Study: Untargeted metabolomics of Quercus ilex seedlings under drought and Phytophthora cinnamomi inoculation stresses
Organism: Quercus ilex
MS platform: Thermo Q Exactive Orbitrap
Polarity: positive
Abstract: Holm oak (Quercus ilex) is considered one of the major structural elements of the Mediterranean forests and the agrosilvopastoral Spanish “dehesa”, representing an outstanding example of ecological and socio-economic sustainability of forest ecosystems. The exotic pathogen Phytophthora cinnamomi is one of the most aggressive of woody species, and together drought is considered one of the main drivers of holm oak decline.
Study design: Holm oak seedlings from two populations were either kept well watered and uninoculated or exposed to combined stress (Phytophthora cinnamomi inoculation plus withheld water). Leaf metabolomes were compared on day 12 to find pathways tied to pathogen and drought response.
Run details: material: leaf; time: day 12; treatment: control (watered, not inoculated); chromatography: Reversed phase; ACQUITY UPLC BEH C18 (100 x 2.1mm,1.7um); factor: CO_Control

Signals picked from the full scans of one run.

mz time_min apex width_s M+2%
469.3304 7.49 1.9e6 3 -
505.3516 7.49 1.7e6 3 -
231.0988 7.49 1.1e7 3 -
689.3860 7.49 2.6e6 3 10
507.2206 7.49 2.0e6 3 -
311.1484 7.50 6.1e6 3 -
599.2452 7.50 1.6e6 4 -
542.2588 7.50 2.4e6 3 -
573.2660 7.50 2.0e6 3 -
541.2245 7.51 5.7e6 3 6
237.1844 7.51 2.0e6 4 -
439.2293 7.51 5.7e6 4 -
341.2656 7.51 2.6e6 3 -
301.2732 7.51 1.5e6 3 -
547.3442 7.52 5.2e6 3 6
525.3623 7.52 1.9e6 4 -
261.1456 7.53 1.9e6 6 -
507.1828 7.54 3.9e6 3 -
485.2008 7.54 3.9e6 3 -
239.1637 7.54 1.8e6 3 -
177.0543 7.54 8.7e6 3 -
149.0230 7.54 6.9e6 3 -
223.0961 7.54 5.8e6 3 -
163.0386 7.54 1.7e6 3 -
501.2297 7.55 3.6e6 3 -
609.2872 7.55 2.0e6 3 -
229.0831 7.55 1.6e6 3 -
181.0491 7.55 1.5e6 3 -
758.0346 7.57 2.3e6 4 -
519.1829 7.57 1.3e6 4 -
383.2761 7.57 1.0e7 4 -
293.1719 7.58 1.1e7 3 -
235.1688 7.58 2.1e6 4 -
253.1794 7.58 1.6e6 3 -
193.1584 7.59 3.0e6 4 -
233.1507 7.59 2.4e6 3 -
339.1773 7.59 4.8e6 3 -
527.2454 7.59 4.2e6 4 6
311.1484 7.59 4.2e6 4 -
541.2246 7.59 2.7e6 3 -
418.2791 7.60 1.8e6 3 -
423.2345 7.61 1.1e7 3 3
239.2000 7.61 4.0e6 3 -
515.2245 7.61 2.0e6 3 -
149.1322 7.61 1.3e6 4 -
221.1896 7.61 5.9e6 4 -
147.1165 7.61 3.7e6 3 -
221.1144 7.62 9.5e6 3 -
199.1326 7.62 5.0e6 3 -
213.1482 7.62 1.5e6 3 -
439.2293 7.62 1.0e7 3 -
181.1219 7.62 7.0e6 3 -
219.1739 7.63 4.5e6 4 -
201.1634 7.63 4.4e6 4 -
639.2975 7.63 2.4e6 4 -
501.2089 7.64 1.3e6 3 -
263.1637 7.65 5.7e6 3 -
491.2241 7.65 3.4e6 3 -
269.2081 7.65 2.0e6 3 -
243.0987 7.66 5.5e6 3 -
195.1740 7.66 2.6e6 3 -
177.1634 7.66 2.5e6 3 -
213.1844 7.66 1.5e6 3 -
546.3318 7.66 1.3e6 3 -
125.9860 7.67 7.6e6 53 -
814.5764 7.68 1.4e6 4 -
545.3285 7.68 4.3e6 3 -
523.3466 7.68 1.9e6 3 -
443.2242 7.68 1.3e6 3 -
180.1355 7.69 7.7e6 3 -
741.1802 7.69 1.5e6 3 -
341.2656 7.69 2.3e6 5 -
763.1621 7.69 1.9e6 3 10
277.1770 7.72 6.3e6 5 -
233.1508 7.73 4.8e6 3 -
175.1478 7.73 2.5e6 3 -
541.2244 7.76 1.7e6 3 -
459.2192 7.76 1.6e6 3 -
418.2792 7.77 1.6e6 4 -
203.1792 7.77 9.3e6 4 -
423.2345 7.77 8.7e6 4 4
281.2082 7.77 1.9e6 4 -
555.2767 7.78 5.8e6 5 -
279.1926 7.78 4.7e6 4 -
673.3910 7.78 4.3e6 3 11
441.2451 7.78 2.4e6 4 -
545.3285 7.79 3.2e6 5 -
579.2402 7.80 1.5e6 3 -
325.2731 7.80 1.4e6 3 -
741.1802 7.80 1.7e6 3 13
601.2608 7.81 3.3e6 3 -
763.1620 7.81 2.0e6 3 12
268.1878 7.81 1.7e6 3 -
245.1507 7.82 2.4e6 3 -
421.2188 7.84 2.1e6 6 -
125.9860 7.85 7.7e6 10 -
251.1249 7.85 7.3e6 3 -
165.1270 7.85 1.5e6 3 -
257.1741 7.85 1.5e6 3 -
227.1037 7.85 2.6e6 3 -
533.2349 7.85 2.0e6 3 -
235.1662 7.86 2.1e6 4 -
249.1456 7.86 1.4e6 3 -
219.1739 7.87 3.1e6 4 -
529.3335 7.87 1.8e6 4 -
371.1482 7.88 5.1e6 9 -
549.2295 7.88 2.9e6 3 -
535.2505 7.88 2.3e6 4 -
309.2782 7.88 1.5e6 4 -
345.2993 7.89 2.8e6 4 -
425.1562 7.89 2.3e6 9 -
351.2135 7.89 1.6e6 4 -
229.1794 7.90 4.7e6 3 -
251.1612 7.90 4.2e6 4 -
625.3184 7.90 1.8e6 5 -
363.3098 7.91 2.9e6 4 -
527.2453 7.91 6.3e6 8 -
555.2766 7.92 4.4e6 4 -
381.0573 7.92 3.8e6 3 -
315.1925 7.92 1.9e6 3 -
359.0754 7.92 4.8e6 3 -
182.0232 7.92 1.4e6 208 -
489.3565 7.93 8.2e6 3 7
471.3460 7.93 3.2e6 3 -
668.4356 7.93 2.2e6 4 11
211.1689 7.93 1.5e6 5 -
547.2503 7.94 3.2e6 3 -
250.1773 7.95 8.5e6 4 -
313.1404 7.95 2.2e6 3 -
453.3354 7.95 4.3e6 3 6
819.4487 7.95 1.9e6 3 -
165.1270 7.95 1.4e6 4 -
517.2399 7.96 9.2e6 3 6
259.1664 7.96 2.2e6 3 -
277.1770 7.98 7.5e6 3 -
237.1844 7.98 2.0e6 4 -
255.1950 7.99 2.3e6 3 -
203.1791 8.00 5.9e6 7 -
193.1584 8.00 4.6e6 3 -
233.1507 8.00 4.2e6 3 -
221.1895 8.00 3.6e6 4 -
519.2557 8.00 1.9e6 3 -
184.9852 8.03 2.5e6 217 -
451.1718 8.03 1.8e6 9 -
279.1925 8.05 4.2e6 7 -
239.1248 8.06 1.9e6 3 -
263.1637 8.06 1.4e6 3 -
239.2000 8.06 1.4e6 4 -
521.2712 8.06 1.9e6 10 -
423.2345 8.07 9.5e6 3 3
805.1724 8.07 4.3e6 5 14
421.2188 8.07 3.0e6 6 -
139.0543 8.07 1.4e6 192 -
783.1905 8.07 4.1e6 3 14
255.1949 8.07 3.9e6 3 -
539.2816 8.07 2.6e6 7 -
237.1844 8.07 2.0e6 3 -
105.0332 8.08 1.5e6 3 -
235.1661 8.08 2.6e6 3 -
383.2760 8.09 4.2e6 7 -
819.4484 8.09 2.4e6 3 13
453.3353 8.10 2.7e6 3 -
577.2971 8.12 2.6e6 3 -
673.3909 8.12 2.6e6 3 10
409.1612 8.12 2.3e6 3 -
689.3860 8.12 1.9e6 3 10
553.2609 8.14 1.3e6 9 -
263.0556 8.16 2.4e6 17 -
259.1663 8.16 2.4e6 4 -
355.2447 8.16 3.7e6 3 -
333.2629 8.16 3.0e6 3 -
681.4171 8.16 1.6e6 3 -
365.2655 8.16 1.5e6 4 -
237.1844 8.17 3.5e6 3 -
671.3753 8.18 2.4e6 3 -
527.2453 8.18 5.7e6 3 -
531.3494 8.19 5.4e6 5 5
451.3198 8.19 2.1e6 3 -
353.2292 8.19 2.0e6 3 -
529.3337 8.20 2.4e6 3 -
557.2923 8.20 5.4e6 3 6
241.2157 8.20 2.1e6 4 -
735.3613 8.20 2.0e6 3 14
187.1477 8.20 1.5e6 3 -
205.1584 8.21 8.0e6 3 -
668.4357 8.21 6.7e6 3 9
471.3460 8.21 4.3e6 3 -
261.1821 8.22 3.7e6 3 -
147.1166 8.22 1.3e6 4 -
325.2732 8.23 4.1e6 3 -
279.1926 8.25 5.4e6 4 -
127.9790 8.28 1.6e6 204 -
125.9860 8.28 8.4e6 25 -
259.0936 8.28 1.9e6 3 -
385.1638 8.30 6.2e6 7 4
439.1718 8.30 4.9e6 6 4
425.2501 8.30 2.9e6 4 -
251.1612 8.30 2.0e6 3 -
341.2656 8.30 1.7e6 11 -
491.3568 8.31 2.9e6 3 19
